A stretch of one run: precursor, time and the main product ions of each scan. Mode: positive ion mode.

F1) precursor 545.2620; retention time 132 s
86.1000   74; 119.0830   118; 133.0593   115; 171.1131   82; 172.0939   66; 189.1230   70; 213.0854   187; 215.1394   345; 230.1140   999; 231.1138   160; 244.1282   95; 286.1776   79; 424.1646   71; 527.2775   74

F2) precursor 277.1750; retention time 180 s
84.0464   132; 86.0976   173; 98.0625   122; 103.0559   214; 110.0728   136; 120.0828   999; 129.1045   102; 130.0525   230; 169.1362   186; 183.1520   360; 197.1298   146; 211.1471   277; 227.1059   103; 244.1362   195

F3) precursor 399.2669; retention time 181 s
143.1205   168; 183.1524   69; 229.1595   999; 230.1622   111

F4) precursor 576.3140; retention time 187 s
110.0736   407; 155.0961   193; 183.1534   195; 217.1237   832; 235.1239   440; 259.1412   157; 266.1298   401; 314.1775   999; 314.6582   405; 315.1764   249; 363.1844   400; 376.1950   132; 500.2475   149; 573.3251   205

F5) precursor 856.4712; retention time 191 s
186.1302   85; 284.1347   569; 285.1367   68; 369.2258   184; 397.2224   482; 398.2249   75; 468.2962   61; 496.2938   224; 610.3397   107; 643.3529   999; 644.3555   276; 645.3566   59; 709.4107   65; 856.4714   266

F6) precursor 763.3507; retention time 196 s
212.0599   118; 217.1379   123; 226.1608   118; 244.1712   843; 245.1737   102; 276.0597   213; 309.1155   120; 345.1189   297; 373.1147   185; 428.1913   86; 492.1895   109; 699.3505   478; 700.3532   167; 763.3501   999

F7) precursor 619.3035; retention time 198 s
104.0552   31; 126.0569   47; 130.0530   40; 147.0797   109; 195.1171   51; 206.1043   42; 227.1088   37; 229.1595   48; 244.1344   831; 245.1351   117; 251.1261   135; 279.1217   82; 341.1893   999; 342.1912   188

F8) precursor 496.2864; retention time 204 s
115.0890   31; 155.0844   37; 169.0641   77; 183.0798   193; 183.1532   999; 184.1557   116; 211.1485   83; 238.1229   107; 266.1187   923; 267.1215   121; 328.2281   56; 351.2093   827; 352.2123   144; 379.2044   65

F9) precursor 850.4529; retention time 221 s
201.1406   372; 229.1357   320; 230.1158   400; 245.1304   146; 257.1306   762; 258.1337   138; 349.2264   228; 360.1932   187; 377.2200   150; 411.2063   350; 593.3483   294; 621.3434   501; 622.3455   190; 850.4522   999

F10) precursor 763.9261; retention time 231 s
155.0852   146; 173.1317   301; 183.1516   141; 215.1423   999; 226.1230   533; 229.1580   585; 230.1170   183; 244.1352   152; 261.1291   156; 340.1662   413; 357.2193   412; 453.2530   201; 663.8673   225; 664.3668   200

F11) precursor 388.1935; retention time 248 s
120.0770   672; 129.0995   539; 149.1059   477; 171.1487   999; 282.0728   589; 297.1375   819; 300.0950   601; 318.1066   796; 320.1376   495; 331.6667   487; 332.1710   553; 345.6641   452; 368.6638   858; 375.6546   473

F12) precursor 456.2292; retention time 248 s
110.0695   190; 116.0696   78; 119.0488   70; 120.0785   80; 136.0742   999; 137.0772   108; 217.1299   90; 229.1496   100; 235.1403   227; 286.1719   63; 292.1222   189; 383.2219   61; 405.2049   145; 439.1885   157

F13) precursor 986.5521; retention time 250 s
217.1385   104; 245.1329   136; 263.1436   97; 337.2295   254; 365.2248   524; 383.2352   326; 480.2895   999; 481.2917   242; 609.3508   129; 627.3603   185; 724.4160   300; 725.4199   149; 871.4877   112; 986.5532   599

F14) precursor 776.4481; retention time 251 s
169.1389   71; 197.1356   123; 230.1209   229; 245.1210   999; 246.1245   116; 296.2055   150; 331.1708   104; 342.1912   82; 395.2764   78; 455.2791   84; 583.3404   323; 584.3433   79; 707.4258   85; 725.4412   147

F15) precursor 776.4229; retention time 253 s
169.1324   85; 197.1273   120; 229.1534   101; 230.1137   173; 244.1282   123; 245.1131   999; 246.1156   118; 296.1949   116; 331.1602   80; 342.1792   94; 455.2602   81; 583.3210   244; 584.3227   113; 725.4136   87

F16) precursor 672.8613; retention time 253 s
169.1325   830; 171.1123   644; 197.1286   499; 199.1074   728; 217.1330   708; 229.1553   481; 244.1315   630; 245.1185   805; 263.1379   487; 298.1736   901; 360.1926   677; 397.2431   590; 473.2740   999; 474.2766   523

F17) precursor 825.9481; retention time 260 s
197.1271   169; 199.1050   220; 227.1004   410; 230.1114   325; 296.1944   262; 331.1572   206; 344.1776   999; 345.1796   186; 395.2608   160; 583.3158   513; 584.3191   171; 707.3987   191; 725.4112   393; 726.4097   188

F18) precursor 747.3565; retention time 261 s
86.0949   44; 116.0686   94; 136.0729   42; 233.1241   999; 234.1265   160; 261.1180   425; 262.1201   63; 279.1285   90; 372.1838   77; 376.1776   243; 377.1812   66; 469.2346   117; 470.2395   43; 604.2986   40

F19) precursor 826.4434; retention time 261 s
197.1248   192; 199.1038   230; 227.0977   454; 230.1097   336; 296.1902   317; 331.1531   190; 344.1743   999; 345.1769   175; 455.2547   132; 583.3107   408; 584.3142   157; 626.3371   130; 707.3920   164; 725.4011   277

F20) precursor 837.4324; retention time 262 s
183.1447   317; 197.1241   334; 211.1419   266; 212.0956   374; 213.0826   292; 227.0992   502; 229.1500   602; 230.1097   999; 244.1225   543; 245.1092   367; 296.1897   380; 326.1975   257; 331.1534   383; 344.1749   624

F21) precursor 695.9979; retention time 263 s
101.0696   257; 120.0787   389; 173.1246   292; 183.1456   322; 195.1108   565; 215.1351   340; 226.1154   489; 278.1471   287; 323.1679   361; 331.1568   615; 360.1852   268; 395.2234   270; 428.2077   999; 429.2104   319

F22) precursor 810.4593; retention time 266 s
195.1148   54; 200.1367   80; 228.1339   59; 229.1532   77; 230.1123   67; 263.1375   477; 264.1396   79; 308.1945   60; 341.1776   57; 360.1898   999; 361.1933   240; 362.1907   55; 537.2961   55; 638.3428   108

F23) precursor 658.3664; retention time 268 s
120.0791   247; 195.1107   189; 211.1409   198; 217.1300   306; 227.0975   244; 229.1511   263; 244.1243   295; 245.1107   999; 341.1762   176; 342.1769   283; 344.1759   142; 427.2620   158; 455.2594   261; 583.3147   417

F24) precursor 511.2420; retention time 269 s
129.0986   36; 130.0624   112; 158.0557   32; 227.1123   999; 228.1143   166; 229.1476   140; 255.1065   888; 256.1085   191; 283.0994   202; 284.1035   47; 380.1502   36

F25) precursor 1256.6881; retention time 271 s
245.1104   999; 340.1587   146; 342.1766   225; 373.1696   227; 453.2400   168; 455.2606   202; 583.3178   527; 584.3210   203; 653.3555   388; 654.3594   170; 827.4214   972; 828.4228   580; 829.4292   243; 926.4877   203

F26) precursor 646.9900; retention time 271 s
120.0792   794; 183.1484   370; 195.1113   370; 226.1165   589; 235.1165   432; 266.1234   496; 278.1472   390; 296.1551   390; 323.1678   404; 331.1573   953; 363.1749   369; 395.2241   490; 428.2085   999; 617.3215   337

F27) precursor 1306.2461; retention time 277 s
227.1044   323; 344.1844   999; 345.1872   244; 453.2478   177; 455.2692   175; 472.2471   162; 583.3300   528; 584.3352   159; 653.3666   298; 654.3669   200; 926.5032   990; 927.5070   492; 928.5101   185; 1032.6136   161

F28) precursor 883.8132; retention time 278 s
173.1328   400; 183.1519   284; 197.1309   347; 199.1086   374; 226.1189   808; 227.1041   485; 247.1288   286; 340.1637   999; 344.1835   958; 425.2537   578; 453.2493   631; 455.2643   368; 583.3272   364; 653.3648   361

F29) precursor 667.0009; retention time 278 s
101.0726   194; 116.0728   207; 120.0816   382; 183.1494   254; 195.1154   202; 199.1099   198; 229.1590   251; 244.1308   966; 245.1328   239; 252.1392   181; 278.1520   202; 296.1642   329; 341.1838   999; 363.1760   237

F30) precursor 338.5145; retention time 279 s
84.0834   218; 110.0718   999; 120.0813   290; 129.1039   289; 130.0885   313; 136.0788   164; 165.0991   164; 185.1086   144; 203.1151   140; 205.0975   135; 244.1716   227; 245.1731   144; 248.1535   208; 266.1560   133

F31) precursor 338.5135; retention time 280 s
110.0712   999; 122.0734   209; 129.1047   189; 130.0871   240; 140.0486   221; 153.0899   206; 161.1019   246; 201.1195   204; 213.1431   295; 214.0738   189; 244.1662   609; 249.0483   182; 257.1389   204; 266.1622   243

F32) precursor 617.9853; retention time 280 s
110.0717   312; 120.0822   347; 147.0778   341; 195.1131   344; 229.1540   258; 235.1215   332; 244.1305   737; 245.1260   269; 266.1239   383; 278.1492   288; 341.1815   999; 342.1843   399; 363.1798   293; 406.7204   261

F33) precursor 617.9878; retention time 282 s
110.0724   210; 120.0808   468; 129.1021   269; 147.0767   322; 167.1158   219; 229.1533   373; 244.1283   999; 266.1251   275; 296.1586   195; 341.1844   769; 342.1825   217; 363.1772   219; 468.2499   236; 573.3221   215

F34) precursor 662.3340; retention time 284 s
110.0718   175; 120.0812   208; 147.0781   235; 181.0961   143; 227.1023   162; 244.1299   715; 266.1265   177; 269.1068   287; 278.1508   212; 296.1616   194; 341.1818   999; 342.1833   209; 395.2294   138; 397.1621   144

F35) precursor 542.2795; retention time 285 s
110.0728   294; 116.0709   409; 136.0760   733; 155.0843   657; 183.1491   516; 187.1086   413; 213.0897   454; 217.1343   558; 229.1543   999; 233.1393   344; 245.1291   362; 255.1181   383; 337.2195   488; 367.1587   369

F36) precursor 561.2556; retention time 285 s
110.0706   668; 129.1025   335; 136.0763   417; 155.0849   345; 229.1540   707; 244.1309   345; 394.1920   565; 430.1872   364; 441.2125   817; 475.7429   388; 476.2217   439; 525.2615   944; 525.7608   999; 561.2543   913

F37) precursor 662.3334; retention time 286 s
120.0813   387; 147.0769   232; 195.1119   303; 227.1038   235; 244.1297   732; 245.1311   250; 266.1257   167; 269.1082   258; 278.1504   421; 341.1818   999; 363.1738   168; 395.2295   277; 397.1654   196; 533.7614   166

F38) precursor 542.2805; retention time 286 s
116.0702   999; 120.0799   384; 129.1023   438; 136.0763   790; 155.0840   325; 183.1499   492; 213.0887   608; 217.1337   355; 218.0933   342; 229.1556   947; 233.1401   497; 261.1352   348; 476.2203   347; 533.2509   325

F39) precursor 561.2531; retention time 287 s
120.0815   375; 121.0812   328; 126.0572   390; 136.0763   333; 183.1490   402; 229.1522   782; 272.1321   358; 394.1932   488; 441.2210   437; 498.7186   321; 525.2654   483; 525.7615   412; 547.2652   328; 561.2527   999

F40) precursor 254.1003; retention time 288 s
83.0629   112; 88.9333   138; 97.0317   121; 105.0711   131; 110.0721   188; 120.0822   177; 123.0801   138; 139.0406   126; 154.0651   192; 181.0757   999; 182.0815   329; 209.0715   642; 210.0743   258; 227.0831   535

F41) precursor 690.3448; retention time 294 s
120.0811   288; 195.1128   447; 226.1197   378; 235.1198   221; 266.1242   297; 269.1081   360; 278.1506   255; 323.1742   259; 331.1619   413; 363.1782   268; 397.1648   282; 428.2146   999; 429.2148   340; 485.2439   207

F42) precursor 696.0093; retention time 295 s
120.0806   393; 183.1491   288; 195.1137   339; 199.1093   180; 226.1184   431; 278.1524   226; 323.1717   316; 331.1596   582; 332.1647   184; 377.2197   205; 388.1698   310; 428.2136   999; 429.2151   232; 430.2163   186

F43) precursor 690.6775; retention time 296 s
120.0811   484; 212.1394   307; 217.0829   256; 226.1190   348; 269.1050   468; 278.1500   427; 296.1624   262; 323.1707   355; 331.1621   691; 395.2292   290; 397.1656   355; 428.2144   999; 429.2181   357; 673.3427   248

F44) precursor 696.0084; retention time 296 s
120.0803   327; 183.1516   196; 195.1120   264; 226.1188   265; 278.1506   313; 296.1634   384; 323.1710   369; 331.1611   469; 367.2342   190; 388.1707   200; 395.2307   234; 428.2150   999; 493.2369   228; 493.7419   209

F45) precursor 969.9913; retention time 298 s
147.0714   271; 195.1123   263; 214.1198   276; 217.1344   326; 235.1191   345; 245.1262   318; 323.1748   231; 331.1643   251; 344.1763   251; 363.1761   360; 383.2284   524; 428.2161   999; 429.2132   492; 682.8563   229

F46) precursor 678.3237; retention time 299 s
110.0724   138; 116.0702   140; 183.1492   929; 195.1160   155; 211.1449   733; 226.1199   148; 229.1583   164; 258.0505   233; 325.1295   999; 326.2051   289; 353.1243   659; 354.1273   154; 395.2341   251; 527.2807   331

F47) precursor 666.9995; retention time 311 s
110.0701   213; 111.0758   204; 120.0822   271; 129.1043   200; 147.0786   438; 244.1300   862; 296.1591   193; 314.1717   193; 341.1818   999; 377.2230   190; 388.1695   226; 436.6897   197; 479.2364   225; 493.7404   229

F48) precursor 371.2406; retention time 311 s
110.0739   153; 111.0754   100; 129.1069   168; 145.9169   107; 159.0060   105; 172.0621   152; 181.0730   149; 227.9196   101; 239.1862   110; 293.1046   101; 297.9879   108; 329.1996   211; 369.2988   105; 371.2409   999

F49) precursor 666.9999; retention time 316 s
104.0527   225; 110.0698   387; 130.0526   275; 147.0775   265; 148.0731   334; 195.1111   269; 227.1026   264; 244.1296   874; 245.1290   360; 341.1826   999; 364.1883   207; 413.1606   319; 493.2335   211; 494.2348   238

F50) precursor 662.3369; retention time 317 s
110.0710   161; 120.0803   293; 129.1029   140; 147.0794   193; 244.1294   999; 245.1265   150; 269.1079   165; 296.1617   234; 341.1831   739; 342.1823   145; 363.1811   183; 395.2312   152; 533.7705   167; 573.3165   161

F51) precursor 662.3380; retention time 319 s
110.0755   184; 120.0805   199; 147.0775   248; 235.1248   147; 244.1310   636; 245.1305   166; 269.1098   385; 296.1575   161; 341.1828   999; 342.1872   141; 367.2373   152; 395.2297   152; 397.1666   187; 623.8085   173

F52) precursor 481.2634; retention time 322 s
114.0959   100; 116.0690   119; 129.1035   272; 136.0764   104; 161.0973   337; 188.0711   622; 189.0749   124; 203.1091   116; 204.1102   126; 285.0302   120; 297.6957   101; 415.2426   97; 435.2367   100; 481.2617   999

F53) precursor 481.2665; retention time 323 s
91.0583   244; 104.0546   237; 110.0712   350; 118.0686   221; 144.9218   215; 146.0659   273; 161.0999   791; 170.0626   279; 188.0713   999; 205.0991   266; 211.1447   339; 226.1155   260; 229.1550   239; 240.0934   239

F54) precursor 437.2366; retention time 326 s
87.0462   117; 106.0636   144; 110.0702   238; 120.0838   181; 159.0083   110; 172.0958   223; 184.0748   121; 223.1608   117; 244.1676   124; 263.1208   119; 272.1316   113; 352.9686   124; 369.1718   190; 437.2353   999

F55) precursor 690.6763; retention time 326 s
120.0808   423; 183.1487   348; 195.1134   525; 216.1024   344; 226.1187   340; 278.1475   401; 280.1673   350; 331.1641   538; 395.2260   435; 397.1680   363; 428.2126   999; 429.2176   397; 573.3169   329; 673.3458   403

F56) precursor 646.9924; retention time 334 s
120.0803   654; 226.1179   555; 235.1149   440; 266.1228   519; 278.1460   744; 315.1437   435; 331.1590   806; 363.1732   495; 377.2129   403; 419.7172   466; 428.2114   999; 429.2110   383; 468.2423   438; 616.8306   519

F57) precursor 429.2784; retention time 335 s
96.0836   42; 129.0991   49; 133.0655   106; 142.0729   44; 148.0725   38; 183.1414   38; 187.1133   41; 195.0069   41; 222.1594   41; 248.9408   39; 263.1240   63; 307.1581   65; 388.2361   94; 429.2801   999

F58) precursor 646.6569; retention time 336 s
120.0788   575; 195.1108   356; 217.0814   278; 226.1171   313; 259.1344   319; 266.1223   467; 296.1583   340; 323.1695   496; 331.1591   655; 395.2284   271; 405.7240   261; 419.7145   262; 428.2109   999; 616.8287   301

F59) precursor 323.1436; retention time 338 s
98.9747   106; 100.1111   116; 125.0735   138; 136.9294   175; 142.0510   116; 164.0793   157; 176.1154   118; 213.1267   134; 215.1338   106; 231.1569   119; 251.1241   342; 291.1097   131; 309.6663   112; 323.1448   999

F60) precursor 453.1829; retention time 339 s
96.0480   178; 110.0700   412; 129.1024   165; 136.0668   199; 139.1259   172; 172.0982   320; 183.1420   178; 204.0152   168; 266.1652   208; 273.1806   189; 409.1700   157; 434.7171   163; 451.2038   344; 453.1813   999

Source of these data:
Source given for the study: environmental samples
Mass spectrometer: maXis
Preparation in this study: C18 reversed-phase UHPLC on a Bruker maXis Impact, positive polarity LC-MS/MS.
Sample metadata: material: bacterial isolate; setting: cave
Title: Cave Bacteria Metabolic Profiling
Tags: Cave Bacteria
Repository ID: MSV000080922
